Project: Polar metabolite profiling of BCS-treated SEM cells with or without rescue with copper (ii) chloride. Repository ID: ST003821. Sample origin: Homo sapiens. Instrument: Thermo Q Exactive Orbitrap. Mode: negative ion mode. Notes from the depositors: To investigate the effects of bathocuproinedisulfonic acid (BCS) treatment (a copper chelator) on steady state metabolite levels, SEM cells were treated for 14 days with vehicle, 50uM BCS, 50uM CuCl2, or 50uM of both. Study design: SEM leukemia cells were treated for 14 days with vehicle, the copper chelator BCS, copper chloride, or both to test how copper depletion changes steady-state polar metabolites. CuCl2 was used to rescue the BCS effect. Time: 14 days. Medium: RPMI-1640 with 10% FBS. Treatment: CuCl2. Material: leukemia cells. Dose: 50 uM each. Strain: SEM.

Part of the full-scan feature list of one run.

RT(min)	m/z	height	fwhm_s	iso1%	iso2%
4.35	258.091	9.3e6	7	16	-
4.35	197.481	3.7e6	16	-	-
4.35	114.968	3.1e6	12	-	-
4.37	106.996	3.5e6	47	-	-
4.39	154.985	1.0e7	61	-	-
4.39	824.913	2.8e6	6	-	-
4.39	88.107	2.2e6	7	-	-
4.39	217.982	2.0e6	6	-	-
4.39	138.942	2.0e6	26	-	-
4.39	198.986	2.0e6	12	-	-
4.41	306.949	2.0e6	36	-	-
4.42	139.985	4.8e6	96	-	-
4.42	352.981	2.9e6	32	-	-
4.42	173.007	2.8e6	19	-	-
4.42	233.977	2.5e6	7	-	-
4.44	258.089	7.1e6	4	-	-
4.44	394.931	7.1e6	6	-	-
4.44	202.987	4.1e6	19	-	-
4.44	205.974	2.8e6	23	-	-
4.44	188.984	2.8e6	26	-	-
4.44	168.046	2.0e6	19	-	-
4.47	110.991	7.3e7	20	-	-
4.47	153.992	1.1e7	13	-	-
4.47	823.916	2.8e6	6	-	-
4.47	88.107	2.4e6	10	-	-
4.49	124.994	1.3e7	128	-	-
4.49	258.000	8.7e6	31	-	-
4.49	394.764	5.1e6	8	-	-
4.49	257.865	2.8e6	6	-	-
4.49	199.991	2.8e6	35	-	-
4.49	156.959	2.8e6	10	-	-
4.49	255.980	2.7e6	24	-	-
4.49	184.023	2.7e6	6	-	-
4.49	169.999	2.6e6	6	-	-
4.49	170.991	2.4e6	13	-	-
4.51	398.966	5.2e6	33	-	-
4.52	140.982	2.2e7	51	-	-
4.52	123.999	8.2e6	35	-	-
4.52	228.978	7.7e6	99	-	-
4.52	395.000	6.2e6	7	-	-
4.52	167.005	4.1e6	44	-	-
4.52	260.006	3.1e6	13	-	-
4.54	394.751	5.6e6	3	-	-
4.54	198.002	4.5e6	33	-	-
4.56	277.991	3.9e6	20	-	-
4.56	199.010	2.1e7	111	-	-
4.56	352.971	1.3e7	77	-	-
4.56	154.996	3.1e6	6	-	-
4.56	214.995	2.9e6	17	-	-
4.56	398.811	2.2e6	6	-	-
4.56	139.030	2.1e6	32	-	-
4.59	152.989	2.0e8	124	-	-
4.59	107.991	9.2e6	121	-	-
4.59	257.865	5.0e6	5	-	-
4.59	207.982	3.8e6	29	-	-
4.59	82.996	3.4e6	71	-	-
4.59	257.937	2.5e6	25	-	-
4.61	189.992	6.9e6	93	-	-
4.61	241.974	2.2e6	13	-	-
4.63	307.022	2.4e6	22	-	-
4.64	394.955	2.5e7	6	-	-
4.64	257.963	1.1e7	92	-	-
4.64	206.990	3.5e6	41	-	-
4.64	205.974	3.0e6	25	-	-
4.66	244.974	1.1e7	100	-	-
4.66	87.997	5.4e6	13	-	-
4.66	134.007	5.0e6	105	-	-
4.66	197.481	4.7e6	26	-	-
4.66	123.986	3.7e6	36	-	-
4.66	153.989	2.7e6	16	-	-
4.66	184.023	2.3e6	6	-	-
4.69	204.979	9.9e6	99	-	-
4.69	258.096	6.7e6	4	-	-
4.69	395.182	5.3e6	6	-	-
4.69	197.977	5.1e6	32	-	-
4.69	154.996	2.6e6	12	-	-
4.70	395.914	2.9e6	22	-	-
4.71	153.992	9.6e6	10	-	-
4.71	212.984	6.6e6	106	-	-
4.71	201.021	5.1e6	54	-	-
4.71	258.999	3.2e6	17	-	-
4.71	233.977	2.7e6	9	-	-
4.73	301.011	4.0e6	38	-	-
4.73	394.882	2.8e6	12	-	-
4.73	153.992	9.1e6	7	-	-
4.73	394.750	4.9e6	6	-	-
4.73	94.996	2.5e6	25	-	-
4.73	176.984	2.5e6	9	-	-
4.73	88.107	2.5e6	15	-	-
4.73	171.996	2.0e6	10	-	-
4.76	260.003	3.1e6	12	-	-
4.78	203.995	9.3e6	100	-	-
4.78	305.970	6.3e6	13	-	-
4.78	259.970	5.0e6	12	-	-
4.78	212.018	2.7e6	33	-	-
4.81	260.988	3.7e7	114	-	-
4.81	123.994	4.9e6	84	-	-
4.81	225.997	4.6e6	12	-	-
4.81	232.986	3.7e6	37	-	-
4.83	153.992	1.1e7	6	-	-
4.83	235.977	3.3e6	13	-	-
4.83	398.801	3.2e6	16	-	-
4.83	352.981	2.6e6	26	-	-
4.85	122.991	6.1e7	79	-	-
4.85	231.990	3.5e7	108	-	-
4.85	217.987	1.6e7	109	-	-
4.85	168.984	1.6e7	124	-	-
4.85	215.987	2.0e6	7	-	-
4.90	261.980	3.1e7	108	-	-
4.90	257.865	4.3e6	9	-	-
4.90	112.987	5.3e6	74	-	-
4.90	795.941	3.3e6	13	-	-
4.90	241.974	2.4e6	22	-	-
4.92	394.945	4.6e7	79	-	-
4.92	307.022	2.6e6	25	-	-
4.93	234.985	4.9e6	12	-	-
4.93	139.023	4.1e6	33	-	-
4.93	229.016	3.0e6	19	-	-
4.93	88.107	2.9e6	10	-	-
4.93	258.026	2.2e6	39	-	-
4.95	171.988	1.4e7	116	-	-
4.95	257.875	7.0e6	4	-	-
4.95	87.996	6.6e6	4	-	-
4.95	262.988	4.3e6	33	-	-
4.95	173.007	2.7e6	16	-	-
4.98	274.980	1.1e7	106	-	-
4.98	258.096	6.6e6	4	-	-
4.98	167.005	4.1e6	23	-	-
4.98	307.003	3.7e6	7	-	-
4.98	236.969	2.0e6	7	-	-
5.00	257.996	2.6e7	114	12	-
5.00	394.993	1.8e7	16	-	-
5.00	120.999	3.6e6	36	-	-
5.00	212.018	3.3e6	15	-	-
5.02	139.989	3.4e7	89	-	-
5.02	213.992	2.3e7	111	-	-
5.02	135.986	1.0e7	112	-	-
5.02	258.000	1.0e7	35	-	-
5.02	258.089	9.5e6	6	-	-
5.02	88.106	2.8e6	16	-	-
5.02	391.181	2.7e6	9	-	-
5.05	138.020	4.8e7	52	-	-
5.05	199.983	1.5e7	115	-	-
5.05	87.997	7.8e6	9	-	-
5.05	395.180	6.0e6	8	-	-
5.05	258.026	2.4e6	13	-	-
5.07	230.982	1.2e7	17	-	-
5.07	214.987	7.1e6	32	-	-
5.07	232.993	5.6e6	16	-	-
5.07	261.974	4.1e6	10	-	-
5.07	246.985	3.3e6	6	-	-
5.07	170.991	2.5e6	7	-	-
5.07	138.942	2.2e6	20	-	-
5.09	394.760	8.4e6	8	-	-
5.10	196.979	3.5e7	116	-	-
5.10	153.992	9.7e6	7	-	-
5.10	255.981	3.5e6	12	-	-
5.10	88.107	3.2e6	10	-	-
5.10	260.969	3.0e6	16	-	-
5.12	258.018	4.2e6	106	-	-
5.12	257.866	4.2e6	6	-	-
5.12	233.977	2.9e6	7	-	-
5.12	110.993	2.2e6	7	-	-
5.14	394.744	3.8e6	6	-	-
5.15	205.974	3.2e6	10	-	-
5.15	380.987	2.5e6	17	-	-
5.15	154.996	2.2e6	10	-	-
5.17	261.178	3.9e6	112	-	-
5.17	257.981	3.3e9	111	-	-
5.17	259.984	3.9e8	114	-	-
5.17	229.987	2.7e8	111	-	-
5.17	273.976	6.6e7	109	-	-
5.17	138.020	4.9e7	10	-	-
5.17	231.982	2.6e7	86	-	-
5.17	153.992	9.5e6	13	-	-
5.17	188.984	4.8e6	12	-	-
5.17	352.981	2.9e6	13	-	-
5.17	152.992	2.5e6	6	-	-
5.19	395.190	2.6e6	3	-	-
5.19	243.985	2.8e6	6	-	-
5.19	94.996	2.0e6	10	-	-
5.21	257.945	4.6e6	96	-	-
5.22	262.984	3.9e6	64	-	-
5.22	205.982	2.5e6	7	-	-
5.24	122.991	5.5e7	42	-	-
5.24	201.002	7.4e6	89	-	-
5.24	228.008	2.7e6	17	-	-
5.24	139.029	2.4e6	44	-	-
5.27	197.987	3.1e8	115	-	-
5.27	172.023	1.3e7	111	-	-
5.27	193.008	9.5e6	108	-	-
5.27	398.958	8.6e6	36	-	-
5.27	147.030	6.0e6	16	-	-
5.27	226.009	4.2e6	64	-	-
5.27	202.987	4.1e6	13	-	-
5.27	154.996	3.6e6	23	-	-
5.27	155.976	3.4e6	23	-	-
5.27	153.989	2.7e6	9	-	-
5.29	394.924	1.6e7	44	-	-
5.29	257.880	2.7e6	6	-	-
5.29	140.982	2.3e7	19	-	-
5.29	153.992	9.3e6	10	-	-
5.29	257.874	8.2e6	13	-	-
5.29	234.969	4.3e6	19	-	-
5.31	395.051	3.6e6	7	-	-
5.32	350.976	1.3e8	111	-	-
5.32	87.885	2.5e7	63	-	-
5.32	394.764	4.9e6	7	-	-
5.32	278.983	4.9e6	55	-	-
5.32	106.996	4.5e6	36	-	-
5.32	112.987	4.0e6	35	-	-
5.32	173.007	3.1e6	17	-	-
5.34	275.980	6.8e7	111	-	-
5.34	394.955	3.5e7	6	-	-
5.34	153.992	1.0e7	13	-	-
5.34	277.995	7.3e6	19	-	-
5.34	398.804	3.3e6	7	-	-
5.36	242.982	2.2e7	109	-	-
5.36	304.978	8.7e6	93	-	-
5.36	138.986	4.7e8	115	-	-
5.36	230.990	3.4e7	108	-	-
5.36	200.018	2.9e7	112	-	-
5.36	216.979	1.2e7	109	-	-
5.36	154.985	1.0e7	32	-	-
5.36	162.002	7.0e6	102	-	-
5.36	207.982	3.5e6	20	-	-
5.36	275.013	2.1e6	6	-	-
5.38	258.985	4.6e8	112	-	-
5.39	259.977	3.2e8	114	12	-
5.39	303.975	6.2e7	109	-	-
5.39	205.987	3.2e7	111	-	-
5.39	233.982	2.9e7	109	-	-
5.39	306.967	5.6e6	10	-	-
5.39	174.002	4.9e6	64	-	-
5.39	208.974	3.0e6	12	-	-
5.39	247.977	2.6e6	7	-	-
5.41	153.992	1.1e7	7	-	-
5.41	257.865	4.8e6	4	-	-
5.41	226.009	4.8e6	7	-	-
5.41	228.997	4.0e6	4	-	-
5.43	395.035	6.4e6	80	-	-
5.43	395.185	5.0e6	4	-	-
5.44	394.931	9.0e6	13	-	-
5.44	215.995	8.4e6	103	-	-
5.44	258.096	6.2e6	6	-	-
5.44	197.977	5.3e6	19	-	-
5.46	87.885	2.9e7	6	-	-
5.46	257.993	2.2e7	111	-	-
5.46	170.995	2.2e7	109	-	-
5.46	398.966	9.8e6	35	-	-
5.46	87.884	7.9e6	17	-	-
5.46	175.010	7.3e6	111	-	-
5.46	164.989	5.3e6	93	-	-
5.46	306.842	2.5e6	11	-	-
5.46	243.989	2.4e6	54	-	-
5.49	110.991	7.3e7	4	-	-
5.49	138.020	4.9e7	36	9	-
5.49	232.974	3.6e7	111	-	-
5.49	198.990	2.4e7	114	-	-
5.49	258.000	9.3e6	35	-	-
5.49	257.867	5.6e6	3	-	-
5.50	394.750	5.8e6	3	-	-
5.51	169.992	3.0e8	115	-	-
5.51	307.989	7.7e7	105	-	-
5.51	276.988	4.4e7	98	-	-
5.51	260.992	3.4e7	106	-	-
5.51	394.992	2.1e7	10	-	-
5.51	351.979	2.0e7	102	-	-
5.51	177.979	5.1e6	96	-	-
5.51	170.991	3.6e6	6	-	-
5.51	255.981	3.5e6	24	-	-
5.51	94.996	3.1e6	7	-	-
5.51	138.968	2.8e6	42	-	-
5.51	350.964	2.6e6	6	-	-
5.51	241.975	2.0e6	8	-	-
5.53	397.964	4.6e7	106	-	-
5.53	395.009	1.4e7	76	-	-
5.53	307.022	2.8e6	27	-	-
5.53	307.015	2.2e6	6	-	-
5.53	245.982	1.9e7	112	-	-
5.53	201.992	8.5e6	93	-	-
5.53	111.994	5.5e6	121	-	-
5.53	226.009	4.2e6	9	-	-
5.53	214.995	3.2e6	12	-	-
5.53	171.996	2.4e6	6	-	-
5.56	87.997	9.5e6	9	-	-
5.56	394.757	8.8e6	3	-	-
5.56	188.984	2.9e6	12	-	-
5.56	138.942	2.4e6	19	-	-
5.56	164.017	2.1e6	6	-	-
5.58	306.985	6.0e8	107	-	-
5.58	151.981	1.0e7	90	-	-
5.60	394.965	3.4e9	115	17	8
5.61	155.993	1.6e7	108	-	-
5.61	212.018	3.7e6	25	-	-
5.61	184.023	3.2e6	7	-	-
5.61	229.016	2.4e6	9	-	-
5.63	257.967	2.6e7	114	-	-
5.63	227.005	2.3e7	100	-	-
5.63	258.093	1.1e7	15	-	-
5.63	308.990	8.7e6	87	-	-
5.63	277.975	7.8e6	16	-	-
5.63	257.867	6.6e6	4	-	-
5.63	394.748	5.6e6	4	-	-
5.63	189.979	2.9e6	7	-	-
5.63	153.989	2.7e6	10	-	-
5.63	352.981	2.6e6	13	-	-
5.65	394.912	2.0e7	57	17	-
5.65	394.897	7.6e6	72	-	-
5.65	306.949	2.8e6	83	-	-
5.66	87.885	3.1e7	12	-	-
5.66	794.940	1.6e7	58	-	-
5.66	153.992	1.2e7	6	-	-
5.66	123.999	1.0e7	77	-	-
5.66	171.015	8.0e6	89	-	-
5.66	256.973	5.3e6	76	-	-
5.66	262.984	3.9e6	21	-	-
5.66	124.987	3.1e6	22	-	-
5.67	395.019	1.7e7	22	-	-
5.67	394.765	5.7e6	5	-	-
5.67	321.985	5.6e6	39	-	-
5.68	88.107	3.8e6	33	-	-
5.70	257.959	1.1e7	96	-	-
5.70	154.985	1.0e7	25	-	-
5.70	394.931	9.3e6	20	-	-
5.70	257.963	8.2e6	15	-	-
5.70	98.743	7.0e6	114	-	-
5.70	138.991	4.2e6	111	-	-
5.70	260.969	4.2e6	25	-	-
5.70	123.986	3.6e6	47	-	-
5.70	154.996	3.5e6	9	-	-
5.72	308.981	5.6e7	106	15	-
5.72	258.004	9.1e6	103	-	-
5.72	395.179	7.5e6	4	-	-
5.72	277.990	4.8e6	4	-	-
5.72	226.009	3.8e6	15	-	-
5.72	394.881	3.8e6	18	-	-
5.73	790.943	6.3e8	89	35	23
5.73	153.997	3.4e8	111	7	-
5.73	185.969	7.9e6	116	-	-
5.73	197.481	6.6e6	7	-	-
5.73	795.941	4.0e6	31	-	-
5.73	257.937	2.4e6	11	-	-
5.75	398.805	3.7e6	8	-	-
5.75	262.988	3.2e6	11	-	-
5.75	306.844	2.0e6	14	-	-
5.77	257.970	2.9e7	22	-	-
5.78	257.872	1.0e7	7	-	-
5.78	261.995	6.6e6	29	-	-
5.78	198.002	4.2e6	15	-	-
5.78	260.005	3.1e6	15	-	-
5.78	153.988	2.1e6	7	-	-
5.80	140.982	2.1e7	19	-	-
5.80	228.013	1.8e7	104	14	-
5.80	138.002	1.1e7	10	-	-
5.80	206.990	4.2e6	68	-	-
5.80	257.866	3.8e6	6	-	-
5.80	154.996	3.0e6	4	-	-
5.80	212.018	2.5e6	6	-	-
5.80	263.972	2.5e6	12	-	-
5.80	173.007	2.2e6	7	-	-
5.83	258.097	4.2e6	7	-	-
5.83	184.961	2.5e6	20	-	-
5.87	89.024	2.3e7	13	-	-
5.87	167.005	7.8e6	34	-	-
5.87	75.009	4.1e6	20	-	-
5.89	380.986	4.7e6	28	-	-
5.90	181.992	2.2e7	29	-	-
5.90	138.002	1.7e7	23	8	-
5.90	94.981	3.6e6	28	-	-
5.90	123.015	2.5e6	31	-	-
5.92	367.007	6.7e6	44	-	-
5.92	812.924	2.9e6	40	33	-
5.92	183.000	2.4e6	19	-	-
5.92	394.750	2.3e6	3	-	-
5.97	394.992	5.7e6	7	-	-
6.07	89.024	8.8e6	9	-	-
6.07	137.105	4.9e6	20	-	-
6.09	130.087	6.1e6	19	8	-
6.17	394.992	2.9e6	7	-	-
6.24	255.233	2.6e6	142	-	-
6.46	758.971	2.2e7	47	35	19
6.53	351.012	1.1e7	61	14	9
6.80	275.013	8.0e7	42	-	-
6.80	363.996	1.4e7	41	-	-
6.88	362.993	9.0e7	43	-	-
6.88	245.015	7.4e6	40	-	-
6.90	269.039	3.5e6	50	-	-
6.90	726.997	2.4e7	36	31	-
6.95	277.009	3.3e6	41	-	-
6.98	217.020	4.5e6	41	12	-
7.00	276.017	1.0e7	43	-	-
7.07	537.009	2.0e7	21	23	10
7.08	129.019	3.5e6	10	-	-
7.10	111.009	9.1e6	13	6	-
7.10	728.995	7.4e6	9	34	34
7.13	364.991	2.1e8	8	15	9
7.13	128.035	2.6e7	9	6	1
7.13	119.035	6.2e6	9	4	-
7.13	120.999	4.1e6	10	-	-
